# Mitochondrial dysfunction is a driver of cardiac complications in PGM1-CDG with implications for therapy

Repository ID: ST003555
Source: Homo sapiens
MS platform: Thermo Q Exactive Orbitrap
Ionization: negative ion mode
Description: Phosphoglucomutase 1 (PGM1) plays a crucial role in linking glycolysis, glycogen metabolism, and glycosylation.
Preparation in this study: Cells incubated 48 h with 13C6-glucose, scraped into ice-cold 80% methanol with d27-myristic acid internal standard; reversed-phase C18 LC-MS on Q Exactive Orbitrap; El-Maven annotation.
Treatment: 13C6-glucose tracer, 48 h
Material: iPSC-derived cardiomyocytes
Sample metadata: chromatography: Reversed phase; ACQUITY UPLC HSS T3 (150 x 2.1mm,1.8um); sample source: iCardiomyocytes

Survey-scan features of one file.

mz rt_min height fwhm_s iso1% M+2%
306.067 9.69 2.1e6 10 - -
426.035 9.70 1.9e6 22 14 -
613.161 9.71 9.6e6 9 21 7
404.053 9.71 8.0e6 18 11 4
635.143 9.71 3.3e6 13 24 -
272.089 9.71 2.7e6 16 11 -
307.074 9.71 2.1e6 14 - -
360.123 9.71 2.0e6 19 15 -
304.061 9.71 1.7e6 15 11 22
406.002 9.71 1.4e6 14 - -
338.066 9.71 1.1e6 17 - -
361.996 9.71 9.3e5 18 - -
322.071 9.71 9.0e5 15 - -
711.137 9.71 8.8e5 11 22 -
920.240 9.71 7.4e5 6 29 -
733.119 9.71 7.3e5 16 26 -
344.032 9.71 6.8e5 19 - -
288.066 9.71 5.6e5 17 - -
363.991 9.71 5.5e5 14 - -
102.056 9.71 5.4e5 54 - -
76.521 9.71 4.9e5 16 - -
354.061 9.72 9.7e5 22 - -
942.222 9.73 5.7e5 10 33 -
119.035 9.74 7.7e6 50 - -
75.009 9.74 3.2e6 129 - -
110.985 9.75 1.8e6 18 - -
306.086 9.75 1.5e6 7 - -
410.062 9.75 7.9e5 20 - -
146.046 9.77 6.7e6 18 - -
100.004 9.79 6.0e5 134 - -
92.035 9.80 8.3e5 138 - -
171.030 9.81 2.0e6 81 - -
318.076 9.81 1.4e6 12 - -
319.043 9.81 4.5e5 21 - -
130.944 9.82 1.0e7 9 - -
155.002 9.82 8.8e6 9 - -
236.871 9.84 4.6e5 110 - -
101.025 9.85 5.2e6 51 - -
234.976 9.87 7.6e6 37 - -
201.026 9.87 1.3e6 101 14 -
240.871 9.87 1.1e6 112 - -
216.854 9.87 6.9e5 83 - -
346.296 9.87 6.0e5 95 - -
201.905 9.88 6.6e5 146 - -
238.870 9.89 8.1e5 115 - -
222.999 9.89 5.8e5 39 - -
155.002 9.90 9.7e6 8 - -
122.025 9.90 5.1e6 51 - -
117.929 9.90 4.9e6 30 - -
127.001 9.90 2.5e6 182 - -
223.020 9.90 2.3e6 212 - -
114.934 9.90 2.2e6 159 - -
116.035 9.90 1.1e6 16 - -
202.903 9.90 6.7e5 147 - -
198.906 9.90 5.9e5 146 - -
130.944 9.91 1.2e7 6 1 -
160.062 9.91 7.8e6 13 7 -
300.127 9.91 1.4e6 25 11 -
134.047 9.91 1.0e6 182 - -
72.993 9.91 1.0e6 166 - -
204.904 9.91 1.0e6 146 - -
237.871 9.92 7.7e5 104 - -
181.947 9.99 1.5e6 21 - -
212.075 10.03 4.9e6 35 - -
143.992 10.03 4.6e6 20 3 -
130.944 10.04 1.0e7 6 - -
146.966 10.04 5.8e6 6 - -
159.965 10.04 1.0e6 19 - -
289.033 10.04 7.0e5 20 - -
161.914 10.05 8.5e6 9 - -
174.002 10.05 8.8e5 18 - -
103.040 10.06 1.5e7 4 - -
130.944 10.09 1.0e7 6 - -
155.002 10.09 7.5e6 5 - -
133.992 10.10 8.1e5 17 - -
212.075 10.12 5.1e6 6 - -
188.018 10.12 1.2e6 20 - -
161.914 10.14 9.0e6 5 - -
146.966 10.14 6.4e6 10 - -
171.987 10.14 5.0e6 13 - -
124.984 10.14 2.7e6 16 - -
162.914 10.14 1.1e6 18 - -
237.950 10.15 8.2e5 19 - -
159.919 10.15 4.5e5 19 - -
376.209 10.15 4.5e5 17 - -
171.987 10.17 5.0e6 2 - -
130.944 10.19 1.0e7 4 - -
326.193 10.19 1.9e6 16 - -
130.051 10.20 5.5e6 9 - -
103.040 10.22 1.6e7 3 - -
88.041 10.23 6.4e5 16 - -
130.051 10.24 6.1e6 8 5 -
212.075 10.24 5.4e6 6 - -
169.012 10.27 9.5e6 8 - -
155.002 10.27 7.6e6 6 - -
184.986 10.30 1.2e6 28 - -
155.002 10.31 8.1e6 2 - -
197.007 10.31 6.0e6 6 - -
218.140 10.31 4.7e6 60 - -
170.015 10.31 6.4e5 75 - -
130.944 10.33 1.1e7 3 - -
116.927 10.33 1.0e6 2 - -
103.039 10.33 7.5e5 4 - -
159.894 10.35 1.3e6 236 - -
169.012 10.37 1.1e7 10 - -
197.007 10.37 6.7e6 9 - -
117.929 10.37 4.4e6 31 - -
206.968 10.37 2.1e6 34 - -
182.997 10.37 1.1e6 68 - -
144.968 10.37 6.3e5 31 - -
279.010 10.37 5.4e5 63 - -
155.002 10.38 8.8e6 8 - -
259.022 10.38 1.3e6 25 - -
105.019 10.38 7.4e5 49 - -
760.078 10.40 4.9e5 17 24 -
744.104 10.40 4.8e5 18 27 -
73.570 10.41 4.6e5 9 - -
662.102 10.42 1.2e7 11 22 4
662.604 10.42 1.7e6 6 11 -
213.038 10.42 1.6e6 64 - -
540.054 10.42 1.0e6 12 - -
130.944 10.45 1.2e7 10 - -
89.025 10.45 1.1e7 34 - -
119.035 10.45 7.4e6 31 - -
246.135 10.45 5.2e5 100 - -
169.012 10.48 1.1e7 23 - -
164.896 10.48 7.7e5 259 - -
155.002 10.51 9.7e6 4 - -
199.038 10.51 1.4e6 15 - -
251.015 10.52 1.1e6 85 - -
115.040 10.54 3.3e6 90 - -
158.893 10.55 7.5e5 90 - -
130.944 10.57 1.3e7 6 - -
160.893 10.57 1.4e6 240 - -
142.051 10.57 8.2e5 20 - -
154.997 10.57 5.5e5 88 - -
155.002 10.60 1.0e7 18 2 -
218.140 10.60 6.4e6 31 - -
121.030 10.60 4.4e6 99 - -
185.043 10.60 3.8e6 105 7 -
145.062 10.60 2.1e6 162 - -
156.895 10.60 1.2e6 229 - -
250.994 10.60 8.3e5 16 - -
168.991 10.61 5.4e6 21 - -
161.894 10.61 7.7e5 229 - -
156.002 10.62 5.8e5 259 - -
104.044 10.63 1.2e6 82 - -
130.944 10.64 1.3e7 6 - -
133.051 10.64 1.7e6 54 - -
130.944 10.67 1.2e7 3 - -
401.130 10.67 6.3e5 156 - -
139.038 10.67 4.5e5 50 - -
101.025 10.73 6.2e6 31 - -
94.981 10.73 2.2e6 40 - -
130.944 10.74 1.2e7 3 - -
87.045 10.77 3.7e6 91 - -
96.970 10.79 1.6e7 13 - -
162.894 10.79 1.9e6 264 - -
130.944 10.80 1.4e7 10 - -
100.934 10.80 7.3e6 93 - -
132.924 10.80 3.9e6 93 - -
96.970 10.83 1.4e7 2 - -
89.025 10.87 7.1e6 70 - -
155.002 10.88 9.3e6 39 - -
117.929 10.88 3.7e6 109 - -
190.072 10.88 1.1e6 16 - -
162.020 10.89 7.0e5 275 19 -
168.067 10.91 5.8e5 197 - -
158.893 10.92 6.7e5 6 - -
161.046 10.92 4.5e5 86 - -
295.042 10.93 4.2e6 17 9 8
170.911 10.94 4.9e5 214 - -
332.199 10.99 4.5e5 64 - -
130.944 11.00 1.4e7 4 - -
96.970 11.00 1.3e7 8 - -
169.012 11.00 1.0e7 42 - -
136.041 11.00 8.4e5 396 - -
158.893 11.00 7.0e5 5 - -
323.028 11.01 5.2e5 18 - -
197.007 11.04 4.1e6 34 - -
100.934 11.07 6.4e6 3 - -
119.035 11.07 6.0e6 43 - -
100.934 11.11 6.6e6 6 - -
96.970 11.13 1.1e7 19 - -
160.062 11.17 1.3e6 16 - -
130.944 11.18 1.2e7 4 - -
173.910 11.21 4.9e5 240 - -
158.893 11.28 7.3e5 105 - -
230.176 11.28 6.4e5 193 - -
352.158 11.31 5.0e6 155 - -
390.231 11.32 6.2e5 57 21 -
176.909 11.35 7.4e5 241 - -
100.934 11.37 6.7e6 7 - -
87.045 11.38 9.9e6 22 - -
101.025 11.38 8.9e6 34 - -
87.045 11.42 1.1e7 2 - -
204.088 11.43 2.0e6 36 - -
100.934 11.44 6.6e6 5 - -
234.135 11.44 2.1e6 137 - -
87.045 11.45 1.1e7 3 - -
